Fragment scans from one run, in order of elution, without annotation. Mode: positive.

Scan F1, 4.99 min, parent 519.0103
<mass_to_charge>146.0901 175.9916 193.9004 251.9035 254.0994 334.8889 343.9699 351.1626 397.4699 426.8282 427.1734 457.2920 458.9222 498.4977 507.5047 507.9960 510.7692 517.0032</mass_to_charge>
<height>21 20 21 25 21 21 24 21 19 24 18 23 20 45 100 33 28 20</height>

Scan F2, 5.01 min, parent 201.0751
<mass_to_charge>109.1025 134.9492 148.9471 179.0330 183.9688 185.0792 201.0732</mass_to_charge>
<height>12 10 13 9 4 8 100</height>

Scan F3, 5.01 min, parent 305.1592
<mass_to_charge>109.1023 193.0064 204.0880 213.0879 227.1310 238.2566 245.0900 246.2202 249.9038 252.8694 275.1313 286.2459 286.2771 287.1989 302.0697 303.1387 303.1938 305.1578</mass_to_charge>
<height>6 6 7 5 6 5 4 4 9 5 6 4 8 4 5 8 4 100</height>

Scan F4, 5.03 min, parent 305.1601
<mass_to_charge>95.0922 128.9864 173.0125 181.1597 200.1027 216.9030 226.9087 239.8793 248.2994 257.0359 268.9188 276.9313 277.2129 281.1088 286.2774 295.9118 305.1596</mass_to_charge>
<height>6 7 6 4 4 4 1 7 3 6 4 9 3 6 4 4 100</height>

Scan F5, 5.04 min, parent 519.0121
<mass_to_charge>103.0783 117.1050 175.1140 177.1147 206.9918 245.1347 259.0851 259.1287 404.4820 430.8734 433.8770 451.2632 463.8182 477.1085 489.2878 498.4889 507.5008 516.7868</mass_to_charge>
<height>24 31 26 30 21 32 20 22 19 21 22 25 19 29 22 100 44 21</height>

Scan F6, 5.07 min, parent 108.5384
<mass_to_charge>89.5070 97.0343 97.5315 98.5116 100.5326 108.5375</mass_to_charge>
<height>31 23 26 100 16 12</height>

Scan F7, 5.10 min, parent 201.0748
<mass_to_charge>158.9712 167.9491 194.9681 196.9063 201.0721</mass_to_charge>
<height>4 14 20 17 100</height>

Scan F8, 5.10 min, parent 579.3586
<mass_to_charge>89.0652 103.0787 117.0918 121.0679 133.0860 247.8745 287.1387 299.9097 300.1628 311.8184 323.0886 350.6938 389.8465 522.3566 534.4359 546.7717 547.4923 560.7620</mass_to_charge>
<height>56 61 72 56 100 68 69 66 64 56 75 59 70 57 77 62 58 56</height>

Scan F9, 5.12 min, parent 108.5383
<mass_to_charge>81.5229 88.0256 90.5284 97.5130 99.5315</mass_to_charge>
<height>32 42 21 13 100</height>

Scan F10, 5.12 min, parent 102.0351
<mass_to_charge>84.9590 89.1784 89.8444 91.5134 99.5332</mass_to_charge>
<height>100 22 8 31 58</height>

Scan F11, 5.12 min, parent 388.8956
<mass_to_charge>203.9954 245.8719 256.8906 282.1588 298.8269 314.8369 316.8609 318.8914 327.2220 347.9017 348.2257 352.8691 360.8685 368.8817 370.8791 371.1075 387.2419 387.3287</mass_to_charge>
<height>36 38 54 40 40 44 39 42 39 39 44 65 45 45 58 38 100 36</height>

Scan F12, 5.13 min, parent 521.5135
<mass_to_charge>103.0763 133.0862 228.9079 313.8886 315.8043 372.3384 386.4744 397.4867 398.9444 458.7759 473.8067 482.2655 488.4564 493.8009 498.4963 505.2957 507.5062 516.4841</mass_to_charge>
<height>28 31 50 25 28 25 30 24 25 28 34 26 24 30 92 38 100 29</height>

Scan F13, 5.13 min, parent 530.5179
<mass_to_charge>117.0922 195.1238 226.8959 253.1616 271.9221 285.8184 325.1021 365.2304 398.2936 412.1241 417.8314 451.4909 493.3194 498.3368 498.4756 507.4973 519.7306 528.5139</mass_to_charge>
<height>82 38 43 42 100 35 39 37 41 43 44 34 35 51 52 69 41 36</height>

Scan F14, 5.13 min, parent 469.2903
<mass_to_charge>86.0636 103.0752 167.1066 251.9142 257.0627 283.8938 314.8809 333.3586 358.8191 382.3724 394.8296 415.8103 428.5021 428.8340 446.8521 466.2986 467.2762 469.2837</mass_to_charge>
<height>32 55 36 50 30 40 28 43 50 34 37 31 30 30 38 49 48 100</height>

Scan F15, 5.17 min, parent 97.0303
<mass_to_charge>78.9905</mass_to_charge>
<height>100</height>

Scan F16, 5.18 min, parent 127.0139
<mass_to_charge>84.9593 89.9643 90.9479 99.0113 117.9970</mass_to_charge>
<height>100 22 25 36 35</height>

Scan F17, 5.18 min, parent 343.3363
<mass_to_charge>183.1725 211.2071 213.8154 240.2290 240.7762 268.2616 281.2224 288.8722 291.7843 292.9171 300.9219 323.1819 326.9359 329.1941 329.8962 339.8950 341.2809 343.3313</mass_to_charge>
<height>6 7 8 6 7 78 7 7 9 10 5 9 8 7 8 9 5 100</height>

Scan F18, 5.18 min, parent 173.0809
<mass_to_charge>133.9825 136.9465 156.9729 164.1930 165.9775 173.0804</mass_to_charge>
<height>83 28 20 13 41 100</height>

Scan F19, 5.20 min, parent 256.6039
<mass_to_charge>107.0848 124.9926 135.0798 140.9890 153.1287 156.0450 158.9930 165.0496 169.0526 170.0537 205.2171 227.0842 236.0889 236.9455 237.0842 237.1061 245.0916 254.0969</mass_to_charge>
<height>24 13 58 16 14 12 13 12 31 12 13 24 80 13 15 17 100 86</height>

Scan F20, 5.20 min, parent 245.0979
<mass_to_charge>107.0878 124.0873 131.1100 134.9957 135.0801 157.1812 169.0491 195.0187 209.0476 209.0730 209.1721 211.0599 217.0721 221.0361 227.0838 236.1007 239.0511 245.0947</mass_to_charge>
<height>29 11 22 9 69 11 23 12 12 11 17 10 18 17 37 28 13 100</height>

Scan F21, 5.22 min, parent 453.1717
<mass_to_charge>90.0651 103.0814 111.0783 129.0993 153.1641 166.0722 171.9328 186.9926 190.0203 224.1152 320.1741 341.8466 390.0219 412.2022 433.2059 434.7992 451.2223 453.1668</mass_to_charge>
<height>10 10 7 7 10 9 10 8 8 8 8 9 8 7 15 7 10 100</height>

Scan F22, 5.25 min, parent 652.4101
<mass_to_charge>103.0766 161.1193 205.1456 262.9177 327.1926 350.3964 369.2411 372.3412 389.8630 411.2638 452.7757 468.8368 528.8151 532.8023 601.6709 649.8887 650.4280 652.4005</mass_to_charge>
<height>12 7 4 4 4 4 7 4 4 4 4 4 4 4 4 8 9 100</height>

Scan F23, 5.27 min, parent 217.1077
<mass_to_charge>130.0517 161.0615 174.9711 175.9724 176.1012 197.0436 198.9558 215.0922 217.1049</mass_to_charge>
<height>5 8 11 3 9 5 7 2 100</height>

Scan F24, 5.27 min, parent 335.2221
<mass_to_charge>159.0448 232.1603 240.9013 244.8821 252.8505 253.2756 275.0044 276.9122 277.2095 281.1811 313.0670 317.2216 318.8846 333.1435 333.1979 335.2181</mass_to_charge>
<height>5 9 5 9 10 1 3 6 1 9 8 4 7 4 5 100</height>

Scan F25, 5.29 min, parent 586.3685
<mass_to_charge>147.1049 161.1231 188.0698 229.1557 279.1828 351.1787 359.2162 360.9392 368.1594 393.4563 429.3452 430.3394 490.9210 499.8158 524.7693 579.5718 583.8526 584.7887</mass_to_charge>
<height>82 63 57 62 67 54 65 61 65 66 53 63 55 61 66 58 76 100</height>

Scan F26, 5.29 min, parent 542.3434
<mass_to_charge>185.9449 221.1659 249.0640 271.1547 274.9107 285.8726 359.1797 399.3550 399.8559 407.8647 419.8450 423.2362 430.3279 507.7752 517.0276 539.8358 540.3514 540.8293</mass_to_charge>
<height>47 54 47 47 46 70 46 46 53 62 60 52 100 48 50 66 59 89</height>

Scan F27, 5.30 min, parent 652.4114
<mass_to_charge>89.0597 117.0898 267.1825 271.9249 331.8017 345.8325 347.2026 362.3676 419.8540 431.3020 436.9674 437.1810 481.2910 525.8052 554.8401 649.3892 649.9152 650.7169</mass_to_charge>
<height>66 97 57 53 58 55 64 53 82 67 62 56 54 58 54 80 100 56</height>

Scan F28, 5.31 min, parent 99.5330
<mass_to_charge>79.0182 80.9941 82.0241 88.0047 88.0222 97.0081 97.0280 97.1000</mass_to_charge>
<height>40 25 25 21 100 22 37 8</height>

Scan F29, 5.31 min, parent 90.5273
<mass_to_charge>79.0169 81.5121 82.5353 83.9836 88.0236</mass_to_charge>
<height>5 27 29 3 100</height>

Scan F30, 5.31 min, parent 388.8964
<mass_to_charge>127.1086 181.0876 215.8865 248.8724 282.8510 285.8695 300.2887 316.3450 316.8536 318.8506 328.9216 331.3830 332.8637 334.8588 368.8757 370.9171 386.8892 388.8918</mass_to_charge>
<height>33 32 42 30 27 37 27 32 30 31 29 31 48 37 35 31 44 100</height>

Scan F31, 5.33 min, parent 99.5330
<mass_to_charge>79.0210 82.0148 88.0256 96.9938 97.0270 97.0698</mass_to_charge>
<height>53 23 100 19 22 13</height>

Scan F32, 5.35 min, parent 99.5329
<mass_to_charge>79.0188 82.0151 88.0223 97.0302</mass_to_charge>
<height>39 30 100 78</height>

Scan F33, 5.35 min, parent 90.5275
<mass_to_charge>79.0180 88.0247</mass_to_charge>
<height>43 100</height>

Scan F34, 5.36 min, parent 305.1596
<mass_to_charge>100.9886 105.0734 189.0368 219.0978 222.9128 245.0717 251.1987 253.9361 265.0589 298.1402 303.1484 305.1584</mass_to_charge>
<height>8 5 7 7 6 4 1 4 5 8 4 100</height>

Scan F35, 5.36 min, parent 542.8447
<mass_to_charge>89.0589 133.0853 233.0806 264.1871 284.8615 298.3232 379.8808 384.2967 387.0103 476.8348 498.5102 507.4941 516.5210 518.9672 520.6497 530.7609 539.8594 540.7790</mass_to_charge>
<height>49 100 45 69 45 63 50 50 48 67 82 57 47 51 52 67 45 56</height>

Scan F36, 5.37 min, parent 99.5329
<mass_to_charge>79.0209 88.0231 97.0241 97.0573</mass_to_charge>
<height>27 100 4 15</height>

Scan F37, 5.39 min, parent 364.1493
<mass_to_charge>85.1008 99.0029 154.9367 172.9431 190.9530 208.9614 210.8887 261.1811 268.9229 274.8239 321.9644 323.1212 326.8731 341.1299 344.8804 345.1209 359.1403 360.1426</mass_to_charge>
<height>17 15 27 10 65 15 11 11 11 9 9 24 11 73 11 22 100 10</height>

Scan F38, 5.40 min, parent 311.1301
<mass_to_charge>89.0596 142.9392 175.1357 193.1228 232.9304 247.1012 255.8913 294.9279 309.2059 311.1284</mass_to_charge>
<height>7 20 5 4 6 6 7 6 4 100</height>

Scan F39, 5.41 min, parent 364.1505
<mass_to_charge>113.1336 136.9239 172.9405 190.9484 192.8826 212.9576 264.9252 290.9006 308.8539 326.8679 336.8820 341.1370 341.2107 343.1248 344.8801 345.1207 359.1414 360.1364</mass_to_charge>
<height>11 23 23 31 15 16 19 12 17 27 16 50 17 14 20 15 100 12</height>

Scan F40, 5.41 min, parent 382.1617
<mass_to_charge>86.1037 154.9299 172.9430 190.9589 261.1714 272.0166 296.8811 310.8736 323.1175 341.1302 342.1347 351.6978 359.1410 361.1411 364.1743 377.1524 378.1490 379.1403</mass_to_charge>
<height>13 10 17 16 21 10 13 12 21 100 16 11 83 11 12 46 11 15</height>

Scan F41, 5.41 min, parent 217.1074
<mass_to_charge>105.0347 156.9623 179.0323 204.0552 215.0214 217.1062</mass_to_charge>
<height>13 4 3 6 10 100</height>

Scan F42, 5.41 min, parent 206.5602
<mass_to_charge>105.0351 150.0708 160.9955 162.0047 177.1073 188.9727 197.0108 205.0040</mass_to_charge>
<height>100 27 38 22 27 25 51 30</height>

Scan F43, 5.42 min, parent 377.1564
<mass_to_charge>103.0732 136.9213 172.9468 177.9194 190.9545 208.9662 305.1084 311.1262 323.1165 327.8910 341.1314 341.2403 342.1372 359.1384 359.3535 360.1502 361.1390 377.1514</mass_to_charge>
<height>5 12 11 5 14 6 24 6 20 6 94 6 16 100 7 6 7 33</height>

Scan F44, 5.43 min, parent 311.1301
<mass_to_charge>97.1016 142.9389 144.9428 202.8691 223.1292 230.8921 230.9219 258.1089 269.9290 272.9277 280.8661 287.9334 304.8794 304.9375 311.1291</mass_to_charge>
<height>7 19 4 6 4 5 4 4 4 4 5 5 5 3 100</height>

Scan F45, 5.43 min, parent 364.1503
<mass_to_charge>136.9199 154.9307 174.9357 190.9544 197.0664 198.9512 208.9644 214.9644 228.9067 248.9463 305.1278 328.8348 341.1266 344.8788 345.1591 359.1390 359.2937 361.1389</mass_to_charge>
<height>18 21 11 57 11 10 15 9 23 9 11 12 100 10 10 65 10 12</height>

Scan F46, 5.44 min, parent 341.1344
<mass_to_charge>136.9211 154.9323 163.0725 172.9427 190.9514 208.9679 241.1472 259.1502 268.2613 269.2674 305.1087 308.8565 310.9108 319.0726 323.1239 331.7383 339.1057 341.1305</mass_to_charge>
<height>11 10 3 5 25 16 4 3 14 3 7 3 3 4 10 3 3 100</height>

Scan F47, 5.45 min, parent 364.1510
<mass_to_charge>136.9229 154.9364 190.9517 204.9168 208.9635 233.0669 270.9067 300.8765 314.9060 326.3871 338.9230 341.1298 341.2482 343.1501 348.2450 359.1409 359.1852 361.1507</mass_to_charge>
<height>28 19 50 19 13 14 14 12 26 22 13 65 12 12 13 100 21 13</height>

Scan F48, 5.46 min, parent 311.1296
<mass_to_charge>125.0237 142.9365 165.0991 182.0712 213.9278 232.9366 241.9165 252.0959 260.9153 269.9147 274.9005 280.1435 290.9024 292.9137 294.9235 304.8463 308.9070 311.1267</mass_to_charge>
<height>14 13 12 9 10 17 14 6 12 17 14 12 17 9 13 17 19 100</height>

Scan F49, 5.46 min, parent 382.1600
<mass_to_charge>172.9515 174.8984 190.9537 287.9255 296.9240 308.9125 310.2816 323.1163 324.1207 331.2230 341.1309 342.1388 359.1502 362.9990 372.8784 377.1487 379.1488 382.1549</mass_to_charge>
<height>24 16 100 21 19 23 19 26 20 18 97 44 42 24 20 47 17 45</height>

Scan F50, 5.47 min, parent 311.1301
<mass_to_charge>131.0514 177.1251 221.8781 228.0722 241.1237 241.9409 265.8903 272.8920 277.0980 283.8934 286.1014 293.2194 301.9150 308.9165 309.1969 311.1256</mass_to_charge>
<height>28 24 23 27 16 24 20 18 15 19 11 25 11 24 9 100</height>

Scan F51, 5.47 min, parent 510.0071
<mass_to_charge>95.0101 159.0662 203.0194 244.9863 245.9346 293.2122 295.2220 329.0502 406.1823 421.7773 447.2518 453.1920 478.4002 480.8088 487.9425 506.8078 507.4994 507.9964</mass_to_charge>
<height>27 37 26 26 30 25 26 29 37 32 24 25 24 25 26 25 100 37</height>

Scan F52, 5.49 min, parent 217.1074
<mass_to_charge>95.0873 105.0338 194.9439 197.0252 217.1075</mass_to_charge>
<height>8 13 10 9 100</height>

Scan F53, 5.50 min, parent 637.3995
<mass_to_charge>133.0882 134.0741 196.1159 221.1463 343.8579 352.8349 369.1995 421.3279 455.0117 499.7939 510.7841 529.4316 551.7604 590.4589 601.2630 634.3737 635.8896 637.3933</mass_to_charge>
<height>6 7 7 7 9 7 6 7 7 6 7 6 6 7 7 7 7 100</height>

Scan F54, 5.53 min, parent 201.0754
<mass_to_charge>159.9713 176.9848 182.9387 201.0742</mass_to_charge>
<height>15 10 16 100</height>

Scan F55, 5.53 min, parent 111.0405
<mass_to_charge>88.0261</mass_to_charge>
<height>100</height>

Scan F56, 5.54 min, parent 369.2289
<mass_to_charge>133.1034 153.0217 184.0767 184.9405 209.0783 214.1064 225.1106 298.2219 321.1147 322.1335 335.1564 340.8937 350.2707 351.2776 363.1851 367.1852 367.2591 369.2261</mass_to_charge>
<height>7 10 7 8 13 6 8 8 6 7 8 7 18 10 11 7 10 100</height>

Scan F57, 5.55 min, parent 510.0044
<mass_to_charge>84.9619 87.0778 117.0564 177.1073 205.1425 245.9324 246.9265 261.0077 287.1577 308.1277 420.2550 434.1846 472.9893 485.4829 498.4931 507.4849 507.5188 507.7990</mass_to_charge>
<height>84 75 46 52 46 52 42 60 46 47 45 70 44 47 80 68 100 83</height>

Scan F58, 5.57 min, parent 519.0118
<mass_to_charge>89.0583 117.0942 147.1034 173.1243 223.1465 299.2718 360.2861 366.3405 404.4974 434.8236 443.5400 453.9506 457.4421 474.9707 498.4976 500.0095 507.5020 517.2825</mass_to_charge>
<height>23 16 26 16 17 15 18 18 33 17 21 27 17 18 23 23 100 27</height>

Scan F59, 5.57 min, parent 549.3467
<mass_to_charge>131.1074 147.1013 173.1179 177.1127 347.2028 359.1947 370.3687 427.3045 462.8372 478.1696 483.2773 484.2205 511.1101 527.9932 529.2956 545.9996 547.3416 549.3422</mass_to_charge>
<height>27 28 23 23 20 31 22 29 21 21 21 24 25 23 28 22 47 100</height>

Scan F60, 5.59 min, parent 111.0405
<mass_to_charge>79.0188 81.0141 88.0242 92.9847 97.0211 99.0067 100.0364 102.1067 105.0136 111.0388</mass_to_charge>
<height>14 14 100 13 16 9 17 2 4 17</height>

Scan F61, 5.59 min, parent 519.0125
<mass_to_charge>87.0466 101.0590 103.0782 117.0910 149.1363 168.9800 184.0723 185.0768 205.1419 430.9901 442.4940 480.2583 495.9626 502.3533 504.4637 507.5037 508.5220 516.4036</mass_to_charge>
<height>31 32 58 58 32 31 36 30 35 36 31 37 40 34 32 100 32 32</height>

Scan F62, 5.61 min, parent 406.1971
<mass_to_charge>223.9329 241.9429 269.1830 294.9090 327.2245 350.8587 370.2009 370.8860 381.1515 386.8897 388.1839 388.8545 388.8923 389.1888 390.1794 391.3585 404.2423 406.1929</mass_to_charge>
<height>3 8 3 3 2 3 2 3 3 4 24 3 7 3 3 3 4 100</height>

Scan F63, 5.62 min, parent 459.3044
<mass_to_charge>151.1072 251.0679 253.0975 254.1059 272.7880 299.1106 333.1332 335.1761 357.8642 371.2108 380.9053 385.1915 405.3203 414.8341 415.7667 423.8326 430.0860 431.8824</mass_to_charge>
<height>56 56 100 98 48 45 49 56 48 66 45 45 53 48 53 53 55 52</height>

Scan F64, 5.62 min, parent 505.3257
<mass_to_charge>99.0424 103.0727 225.0671 285.3539 298.1570 320.8889 322.3792 343.8269 351.2225 377.8788 405.8536 409.8646 452.7889 471.2632 487.3693 502.3036 503.3222 503.8077</mass_to_charge>
<height>16 15 22 15 17 18 15 16 14 26 16 21 19 15 28 15 100 14</height>

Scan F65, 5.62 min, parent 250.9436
<mass_to_charge>117.0966 123.1160 183.8991 198.9339 211.9066 211.9929 214.9301 216.9449 228.9522 231.0316 232.9306 234.9491 236.1168 239.1472 239.9421 241.9437 248.9389 249.1893</mass_to_charge>
<height>23 17 16 28 34 22 20 34 18 34 57 100 24 25 29 16 47 38</height>

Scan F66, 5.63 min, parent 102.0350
<mass_to_charge>79.0190 81.0168 84.9617 88.0238 91.0163 93.9862 97.0297 100.0327</mass_to_charge>
<height>48 17 100 52 12 6 63 39</height>

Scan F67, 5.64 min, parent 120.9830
<mass_to_charge>84.9612 84.9919 85.9592 95.0643 102.9702 120.9813</mass_to_charge>
<height>100 7 2 11 42 73</height>

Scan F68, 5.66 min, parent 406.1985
<mass_to_charge>195.0766 252.8713 256.0111 277.0187 316.8407 332.8524 351.8326 354.8642 368.8777 369.1465 381.8652 385.8517 387.8725 388.1795 389.1605 396.8604 404.2752 406.1948</mass_to_charge>
<height>10 9 8 8 9 15 12 10 8 9 8 13 9 16 9 11 7 100</height>

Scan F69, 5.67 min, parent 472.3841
<mass_to_charge>133.1007 191.1286 240.1622 246.1303 251.1911 261.1510 286.1407 295.8648 314.2938 344.7844 346.1497 369.1900 403.4927 428.8458 446.1583 456.5148 469.2774 472.3811</mass_to_charge>
<height>15 15 27 21 16 16 16 14 17 18 14 14 16 22 19 27 22 100</height>

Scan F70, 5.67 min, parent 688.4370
<mass_to_charge>171.0864 364.1709 383.3490 389.8636 418.1975 419.8361 438.8167 454.2311 468.2671 488.8087 500.7796 526.1907 554.3380 631.7409 639.7292 666.0744 671.7476 686.7352</mass_to_charge>
<height>48 38 50 45 58 83 42 46 70 100 40 49 40 48 51 41 57 41</height>

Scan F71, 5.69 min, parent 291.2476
<mass_to_charge>95.0845 121.0998 123.1145 135.1167 141.1116 142.1356 180.1758 182.9529 189.1683 209.1677 222.8912 231.2088 231.8899 251.9077 261.9087 268.9627 269.9179 271.9151</mass_to_charge>
<height>28 24 21 30 33 24 25 22 24 41 37 100 22 25 21 20 39 23</height>

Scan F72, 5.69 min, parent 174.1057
<mass_to_charge>83.0845 116.9987 133.9794 134.9737 138.9711 141.1006 142.9471 156.9589 156.9746 157.0858 157.9950 158.1335 163.0254 165.0951</mass_to_charge>
<height>54 49 100 52 48 42 10 95 84 32 11 7 35 54</height>

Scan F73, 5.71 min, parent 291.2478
<mass_to_charge>87.0589 107.1050 111.1195 135.1190 136.9818 185.8752 186.8988 225.0718 232.2207 239.9329 248.2151 248.9490 264.1799 271.9248 273.9258 277.9242 286.8781 289.1665</mass_to_charge>
<height>53 36 62 63 15 20 60 43 38 40 41 100 44 59 65 44 48 37</height>

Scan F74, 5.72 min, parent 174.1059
<mass_to_charge>115.9734 130.0412 134.0084 138.9694 139.0358 156.9713 168.9639 172.1776</mass_to_charge>
<height>100 85 16 82 80 75 60 47</height>

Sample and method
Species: Homo sapiens
Instrument: maXis
Method: C18 reverse phase, ESI positive, maXis
Extract: ethanol-water 1:1
Clinical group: healthy
Material: facial skin swab
Dataset: Shiseido skin samples
Tags: skin, beauty products
